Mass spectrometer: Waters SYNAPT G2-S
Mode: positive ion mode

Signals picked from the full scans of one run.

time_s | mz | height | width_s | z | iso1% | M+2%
1023 | 589.555 | 2.5e4 | 12 | - | - | -
1023 | 942.848 | 1.6e4 | 12 | - | - | -
1023 | 523.508 | 1.1e4 | 20 | - | - | -
1026 | 878.818 | 1.3e6 | 9 | 1 | 50 | -
1026 | 579.535 | 1.1e6 | 12 | 1 | 30 | 5
1026 | 852.801 | 9.7e5 | 12 | 1 | 51 | 12
1026 | 605.550 | 6.0e5 | 12 | 1 | 30 | -
1026 | 883.772 | 3.9e5 | 12 | 1 | 56 | -
1026 | 899.746 | 3.5e5 | 12 | 1 | 50 | -
1026 | 857.756 | 3.5e5 | 12 | 1 | 50 | 13
1026 | 873.731 | 2.9e5 | 12 | 1 | 54 | 18
1026 | 681.602 | 2.7e4 | 23 | - | - | -
1026 | 551.539 | 2.1e4 | 26 | - | - | -
1029 | 904.832 | 7.0e5 | 12 | 1 | 53 | -
1029 | 909.789 | 1.9e5 | 12 | 1 | 53 | -
1029 | 925.761 | 1.8e5 | 12 | 1 | 54 | -
1029 | 930.848 | 1.4e5 | 12 | 1 | 55 | -
1029 | 631.565 | 6.4e4 | 15 | 1 | 41 | -
1029 | 951.778 | 4.9e4 | 12 | 1 | 57 | -
1029 | 935.803 | 4.4e4 | 12 | 1 | 61 | -
1029 | 577.555 | 2.0e4 | 29 | 1 | 40 | -
1029 | 549.524 | 1.1e4 | 49 | - | - | -
1029 | 657.581 | 9.3e3 | 20 | - | - | -
1033 | 866.817 | 2.6e5 | 12 | 1 | 52 | 13
1033 | 871.771 | 1.2e5 | 12 | 1 | 59 | -
1033 | 887.746 | 1.0e5 | 12 | 1 | 54 | -
1033 | 956.864 | 2.9e4 | 12 | 1 | 61 | -
1033 | 853.671 | 6.4e3 | 46 | - | - | -
1036 | 892.832 | 3.6e5 | 12 | 1 | 55 | -
1036 | 593.549 | 1.6e5 | 29 | 1 | 36 | -
1036 | 918.849 | 1.4e5 | 17 | 1 | 59 | -
1036 | 897.787 | 1.4e5 | 12 | 1 | 62 | -
1036 | 913.762 | 1.4e5 | 12 | 1 | 56 | -
1036 | 923.802 | 5.6e4 | 17 | - | - | -
1036 | 619.566 | 5.4e4 | 24 | 1 | 45 | -
1036 | 411.396 | 1.6e4 | 34 | - | - | -
1036 | 645.581 | 1.2e4 | 18 | - | - | -
1036 | 533.529 | 6.5e3 | 29 | - | - | -
1036 | 298.347 | 6.1e3 | 273 | - | - | -
1039 | 591.571 | 6.8e4 | 26 | 1 | 42 | -
1039 | 939.778 | 5.7e4 | 17 | - | - | -
1039 | 565.556 | 4.5e4 | 26 | 1 | 43 | -
1039 | 944.863 | 3.5e4 | 17 | 1 | 66 | -
1042 | 880.833 | 4.3e5 | 14 | 1 | 50 | 13
1042 | 607.565 | 2.2e5 | 26 | 1 | 37 | -
1042 | 885.786 | 1.6e5 | 14 | 1 | 57 | 16
1042 | 901.761 | 1.5e5 | 14 | 1 | 53 | -
1042 | 633.581 | 9.5e4 | 29 | 1 | 42 | -
1042 | 659.596 | 2.8e4 | 26 | 1 | 48 | -
1042 | 579.570 | 2.0e4 | 26 | - | - | -
1046 | 906.848 | 4.3e5 | 11 | 1 | 54 | -
1046 | 932.865 | 3.1e5 | 14 | 1 | 55 | -
1046 | 927.778 | 1.5e5 | 11 | 1 | 56 | -
1046 | 911.803 | 1.4e5 | 11 | 1 | 58 | -
1046 | 953.794 | 1.1e5 | 14 | 1 | 65 | -
1046 | 937.818 | 9.7e4 | 14 | 1 | 60 | -
1046 | 958.880 | 8.1e4 | 14 | 1 | 62 | -
1046 | 984.896 | 1.9e4 | 14 | - | - | -
1049 | 894.848 | 2.4e5 | 14 | 1 | 52 | -
1049 | 899.801 | 9.9e4 | 14 | - | - | -
1049 | 915.777 | 9.2e4 | 14 | - | - | -
1049 | 621.581 | 8.6e4 | 26 | 1 | 40 | -
1049 | 673.613 | 1.1e4 | 20 | - | - | -
1049 | 354.082 | 6.4e3 | 49 | - | - | -
1052 | 920.864 | 4.3e5 | 9 | 1 | 58 | -
1052 | 946.881 | 2.5e5 | 12 | 1 | 59 | -
1052 | 941.793 | 1.7e5 | 12 | 1 | 56 | -
1052 | 925.819 | 1.6e5 | 12 | 1 | 59 | -
1052 | 967.810 | 9.4e4 | 12 | 1 | 59 | -
1052 | 951.835 | 8.5e4 | 12 | 1 | 65 | -
1052 | 647.596 | 5.5e4 | 26 | 1 | 46 | -
1052 | 593.586 | 4.3e4 | 12 | 1 | 42 | -
1052 | 972.896 | 3.8e4 | 15 | 1 | 66 | -
1052 | 619.602 | 2.4e4 | 32 | - | - | -
1058 | 934.880 | 8.1e5 | 12 | 1 | 57 | -
1058 | 908.865 | 6.0e5 | 9 | 1 | 54 | 13
1058 | 960.896 | 3.7e5 | 15 | 1 | 60 | -
1058 | 955.809 | 2.7e5 | 12 | 1 | 56 | -
1058 | 939.835 | 2.5e5 | 12 | 1 | 56 | -
1058 | 635.597 | 2.3e5 | 26 | 1 | 39 | 9
1058 | 661.613 | 2.0e5 | 23 | 1 | 39 | -
1058 | 913.820 | 2.0e5 | 9 | 1 | 56 | -
1058 | 929.793 | 1.8e5 | 9 | 1 | 56 | -
1058 | 981.825 | 1.2e5 | 15 | 1 | 59 | -
1058 | 986.912 | 7.2e4 | 15 | 1 | 65 | -
1058 | 687.628 | 3.3e4 | 23 | 1 | 49 | -
1058 | 1007.841 | 2.5e4 | 12 | - | - | -
1058 | 991.866 | 2.3e4 | 12 | - | - | -
1058 | 605.586 | 1.3e4 | 20 | - | - | -
1061 | 689.644 | 2.0e5 | 23 | 1 | 43 | -
1061 | 965.850 | 1.1e5 | 15 | 1 | 65 | -
1061 | 425.399 | 2.0e4 | 37 | - | - | -
1061 | 1012.927 | 1.4e4 | 12 | - | - | -
1064 | 948.896 | 7.5e5 | 12 | 1 | 59 | -
1064 | 922.880 | 4.0e5 | 9 | 1 | 55 | -
1064 | 649.613 | 2.5e5 | 24 | 1 | 39 | 8
1064 | 969.825 | 2.4e5 | 12 | 1 | 56 | -
1064 | 953.851 | 2.2e5 | 12 | 1 | 58 | -
1064 | 675.628 | 1.4e5 | 24 | 1 | 43 | -
1064 | 943.810 | 1.3e5 | 12 | 1 | 59 | -
1064 | 927.834 | 1.3e5 | 12 | 1 | 60 | -
1064 | 439.414 | 1.6e4 | 35 | - | - | -
1064 | 701.645 | 1.3e4 | 21 | - | - | -
1068 | 974.911 | 2.0e5 | 17 | 1 | 64 | -
1068 | 995.841 | 6.9e4 | 17 | - | - | -
1068 | 979.867 | 6.4e4 | 17 | - | - | -
1068 | 1000.926 | 3.0e4 | 14 | - | - | -
1068 | 609.382 | 6.1e3 | 32 | - | - | -
1071 | 962.911 | 5.9e5 | 14 | 1 | 60 | -
1071 | 663.628 | 5.5e5 | 26 | 1 | 39 | 7
1071 | 936.895 | 5.3e5 | 14 | 1 | 57 | 16
1071 | 957.825 | 2.0e5 | 14 | 1 | 57 | 22
1071 | 988.928 | 1.9e5 | 11 | 1 | 63 | -
1071 | 983.841 | 1.8e5 | 14 | 1 | 58 | -
1071 | 941.851 | 1.8e5 | 14 | 1 | 60 | 17
1071 | 967.866 | 1.7e5 | 14 | 1 | 60 | -
1071 | 1009.857 | 6.7e4 | 17 | - | - | -
1071 | 1014.943 | 4.2e4 | 17 | 1 | 66 | -
1071 | 715.659 | 2.2e4 | 23 | - | - | -
1075 | 950.911 | 4.2e5 | 11 | 1 | 60 | -
1075 | 677.644 | 3.2e5 | 26 | 1 | 42 | 9
1075 | 971.839 | 1.4e5 | 14 | 1 | 58 | -
1075 | 955.867 | 1.3e5 | 11 | 1 | 65 | -
1075 | 993.880 | 5.8e4 | 17 | 1 | 68 | -
1075 | 453.431 | 1.2e4 | 29 | - | - | -
1078 | 976.926 | 4.1e5 | 14 | 1 | 60 | -
1078 | 997.857 | 1.3e5 | 14 | 1 | 65 | -
1078 | 1002.942 | 1.2e5 | 14 | 1 | 68 | -
1078 | 981.882 | 1.2e5 | 14 | 1 | 65 | -
1078 | 703.659 | 1.0e5 | 23 | 1 | 46 | -
1078 | 653.572 | 9.2e3 | 29 | - | - | -
1084 | 691.659 | 3.7e5 | 23 | 1 | 40 | 9
1084 | 964.927 | 3.5e5 | 12 | 1 | 62 | 18
1084 | 990.943 | 3.0e5 | 12 | 1 | 66 | -
1084 | 1016.959 | 1.5e5 | 12 | 1 | 65 | -
1084 | 985.856 | 1.3e5 | 12 | 1 | 59 | -
1084 | 969.882 | 1.1e5 | 12 | 1 | 65 | -
1084 | 717.675 | 1.1e5 | 23 | 1 | 45 | -
1084 | 1011.873 | 1.1e5 | 12 | 1 | 62 | -
1084 | 995.898 | 9.5e4 | 12 | 1 | 62 | -
1084 | 1037.889 | 5.6e4 | 12 | - | - | -
1084 | 1042.974 | 5.0e4 | 12 | 1 | 73 | -
1084 | 1021.914 | 4.5e4 | 12 | - | - | -
1084 | 1068.991 | 2.6e4 | 12 | - | - | -
1084 | 743.691 | 2.3e4 | 23 | 1 | 53 | -
1087 | 745.707 | 4.9e4 | 26 | - | - | -
1087 | 731.691 | 3.9e4 | 26 | 1 | 53 | -
1090 | 978.941 | 1.4e5 | 12 | 1 | 65 | -
1090 | 1004.958 | 1.3e5 | 12 | 1 | 64 | -
1090 | 705.676 | 1.2e5 | 26 | 1 | 45 | 11
1090 | 1030.974 | 6.8e4 | 12 | 1 | 68 | -
1090 | 999.872 | 5.6e4 | 15 | 1 | 61 | -
1090 | 983.896 | 5.1e4 | 15 | 1 | 66 | -
1090 | 1025.887 | 4.9e4 | 12 | - | - | -
1090 | 1009.913 | 4.4e4 | 12 | - | - | -
1090 | 759.723 | 2.4e4 | 20 | 1 | 53 | -
1090 | 1056.989 | 2.3e4 | 12 | - | - | -
1090 | 594.555 | 7.1e3 | 20 | - | - | -
1093 | 733.706 | 3.2e4 | 23 | 1 | 46 | -
1093 | 771.722 | 2.6e4 | 23 | 1 | 56 | -
1093 | 798.743 | 1.1e4 | 15 | - | - | -
1096 | 1018.975 | 1.1e5 | 14 | 1 | 66 | -
1096 | 992.957 | 1.1e5 | 14 | 1 | 66 | -
1096 | 719.690 | 1.0e5 | 23 | 1 | 49 | 13
1096 | 1044.990 | 8.9e4 | 14 | 1 | 71 | -
1096 | 1013.887 | 4.6e4 | 9 | 1 | 67 | -
1096 | 1039.904 | 4.5e4 | 9 | 1 | 68 | -
1096 | 773.738 | 4.2e4 | 23 | 1 | 51 | -
1096 | 997.912 | 4.1e4 | 14 | 1 | 66 | -
1096 | 1023.928 | 3.8e4 | 14 | 1 | 74 | -
1096 | 1071.006 | 3.8e4 | 9 | - | - | -
1096 | 746.710 | 2.5e4 | 23 | - | - | -
1096 | 799.752 | 2.0e4 | 20 | - | - | -
1096 | 563.539 | 1.2e4 | 55 | - | - | -
1100 | 1032.989 | 5.9e4 | 14 | - | - | -
1100 | 1006.969 | 4.3e4 | 20 | 1 | 72 | -
1100 | 1059.005 | 3.6e4 | 17 | - | - | -
1100 | 747.721 | 2.9e4 | 26 | 1 | 51 | -
1100 | 1053.917 | 2.4e4 | 14 | - | - | -
1100 | 1037.945 | 2.2e4 | 23 | - | - | -
1100 | 1027.899 | 2.0e4 | 17 | - | - | -
1100 | 1011.924 | 1.8e4 | 23 | - | - | -
1100 | 533.529 | 8.0e3 | 43 | - | - | -
1100 | 411.396 | 7.7e3 | 87 | - | - | -
1107 | 1047.005 | 5.9e4 | 14 | 1 | 72 | -
1107 | 1073.020 | 4.5e4 | 14 | - | - | -
1107 | 1020.986 | 4.2e4 | 20 | - | - | -
1107 | 1067.931 | 2.4e4 | 17 | - | - | -
1107 | 1051.958 | 2.2e4 | 20 | 1 | 73 | -
1107 | 1041.915 | 2.1e4 | 17 | - | - | -
1107 | 1025.942 | 1.8e4 | 29 | 1 | 67 | -
1107 | 591.569 | 1.1e4 | 52 | - | - | -
1110 | 1061.020 | 3.1e4 | 17 | - | - | -
1110 | 919.835 | 2.9e4 | 26 | - | - | -
1110 | 775.751 | 1.7e4 | 26 | - | - | -
1110 | 787.752 | 1.2e4 | 14 | - | - | -
1110 | 371.055 | 1.0e4 | 294 | - | - | -
1110 | 599.502 | 6.2e3 | 47 | - | - | -
1110 | 798.667 | 6.2e3 | 50 | - | - | -
1113 | 1035.003 | 2.6e4 | 15 | - | - | -
1113 | 789.769 | 1.5e4 | 18 | - | - | -
1113 | 761.737 | 1.4e4 | 17 | - | - | -
1113 | 1039.958 | 1.3e4 | 23 | - | - | -
1113 | 287.237 | 9.6e3 | 387 | - | - | -
1116 | 1075.036 | 3.1e4 | 12 | - | - | -
1116 | 1049.017 | 2.2e4 | 18 | - | - | -
1116 | 1101.052 | 1.7e4 | 12 | - | - | -
1116 | 801.767 | 1.6e4 | 15 | - | - | -
1116 | 593.589 | 6.6e3 | 12 | - | - | -
1116 | 590.523 | 6.6e3 | 61 | - | - | -
1119 | 803.784 | 1.5e4 | 17 | - | - | -
1119 | 1053.974 | 1.3e4 | 21 | - | - | -
1122 | 1063.035 | 2.2e4 | 12 | - | - | -
1122 | 865.726 | 6.6e3 | 70 | - | - | -
1125 | 303.305 | 6.4e3 | 47 | - | - | -
1128 | 886.733 | 6.9e3 | 69 | - | - | -
1133 | 71.086 | 6.1e3 | 26 | - | - | -
1136 | 116.968 | 3.4e4 | 379 | - | - | -
1136 | 532.384 | 1.4e4 | 376 | 1 | 39 | -
1136 | 620.436 | 1.2e4 | 373 | 1 | 42 | -
1136 | 106.037 | 6.5e3 | 70 | - | - | -
1136 | 893.700 | 6.5e3 | 46 | - | - | -
1139 | 576.410 | 1.4e4 | 370 | 1 | 46 | -
1139 | 195.186 | 7.6e3 | 367 | - | - | -
1139 | 104.107 | 6.3e3 | 52 | - | - | -
1142 | 680.514 | 9.3e3 | 382 | - | - | -
1142 | 341.018 | 7.7e3 | 41 | - | - | -
1142 | 361.366 | 7.5e3 | 373 | - | - | -
1142 | 660.487 | 6.5e3 | 78 | - | - | -
1142 | 358.368 | 6.4e3 | 55 | - | - | -
1142 | 837.694 | 6.3e3 | 53 | - | - | -
1145 | 355.071 | 4.3e4 | 67 | 1 | 30 | 18
1145 | 429.089 | 2.8e4 | 67 | 1 | 41 | 27
1145 | 701.494 | 2.7e4 | 350 | 1 | 46 | -
1145 | 281.051 | 1.9e4 | 79 | 1 | 28 | -
1145 | 209.201 | 1.4e4 | 364 | - | - | -
1145 | 503.107 | 1.0e4 | 61 | 1 | 46 | -
1145 | 445.121 | 1.0e4 | 41 | - | - | -
1145 | 223.064 | 9.7e3 | 47 | - | - | -
1145 | 643.527 | 9.6e3 | 142 | - | - | -
1145 | 336.326 | 7.3e3 | 69 | - | - | -
1145 | 221.085 | 6.6e3 | 26 | - | - | -
1148 | 195.036 | 2.1e5 | 312 | 1 | 5 | -
1148 | 237.084 | 5.0e4 | 95 | 1 | 10 | -
1148 | 228.106 | 3.4e4 | 127 | - | - | -
1148 | 311.165 | 1.9e4 | 370 | - | - | -
1148 | 371.102 | 7.9e3 | 29 | - | - | -
1148 | 283.282 | 6.9e3 | 53 | - | - | -
1148 | 666.604 | 6.1e3 | 41 | - | - | -
1151 | 332.332 | 5.7e4 | 373 | 1 | 23 | -
1151 | 360.362 | 2.8e4 | 370 | - | - | -
1151 | 134.979 | 1.6e4 | 338 | - | - | -
1151 | 304.301 | 9.6e3 | 396 | - | - | -
1151 | 708.490 | 6.6e3 | 69 | - | - | -
1151 | 786.666 | 6.1e3 | 50 | - | - | -
1154 | 413.266 | 8.6e4 | 142 | 1 | 24 | -
1154 | 441.298 | 5.3e4 | 148 | 1 | 30 | -
1154 | 455.314 | 1.1e4 | 159 | - | - | -
1154 | 839.654 | 8.7e3 | 81 | 1 | 55 | -
1154 | 789.633 | 8.0e3 | 75 | - | - | -
1154 | 828.659 | 7.8e3 | 72 | - | - | -
1154 | 469.331 | 7.7e3 | 58 | - | - | -
1154 | 704.510 | 7.2e3 | 61 | - | - | -
1154 | 853.671 | 7.2e3 | 61 | - | - | -
1154 | 645.968 | 6.5e3 | 64 | - | - | -
1154 | 874.732 | 6.4e3 | 49 | - | - | -
1154 | 726.523 | 6.4e3 | 17 | - | - | -
1154 | 393.299 | 6.4e3 | 64 | - | - | -
1154 | 814.641 | 6.2e3 | 49 | - | - | -
1154 | 802.641 | 6.1e3 | 43 | - | - | -
1154 | 682.497 | 6.1e3 | 58 | - | - | -
1157 | 457.272 | 3.1e4 | 107 | 1 | 26 | 23
1157 | 769.547 | 1.1e4 | 64 | 2 | 81 | -
1157 | 733.521 | 9.2e3 | 61 | 2 | 84 | -
1157 | 791.559 | 8.9e3 | 14 | 2 | 75 | -
1157 | 787.620 | 8.3e3 | 75 | - | - | -
1157 | 689.993 | 7.7e3 | 58 | - | - | -
1157 | 755.531 | 7.6e3 | 17 | 2 | 63 | -
1157 | 712.007 | 6.7e3 | 46 | - | - | -
1157 | 471.287 | 6.2e3 | 46 | - | - | -
1157 | 349.183 | 6.1e3 | 44 | - | - | -
1162 | 429.240 | 4.1e4 | 110 | 1 | 25 | 10
1162 | 305.157 | 1.0e4 | 171 | - | - | -
1162 | 511.327 | 9.3e3 | 17 | - | - | -
1162 | 489.315 | 6.3e3 | 14 | - | - | -
1165 | 464.335 | 1.6e4 | 29 | - | - | -
1165 | 577.367 | 1.2e4 | 17 | - | - | -
1165 | 533.340 | 1.1e4 | 17 | - | - | -
1165 | 555.354 | 1.0e4 | 17 | - | - | -
1165 | 599.380 | 9.4e3 | 17 | 2 | 58 | -
1165 | 621.393 | 8.0e3 | 17 | 2 | 62 | -
1165 | 643.405 | 6.5e3 | 12 | 2 | 60 | -
1171 | 168.150 | 3.1e4 | 21 | 1 | 11 | -
1174 | 223.156 | 1.0e4 | 21 | - | - | -
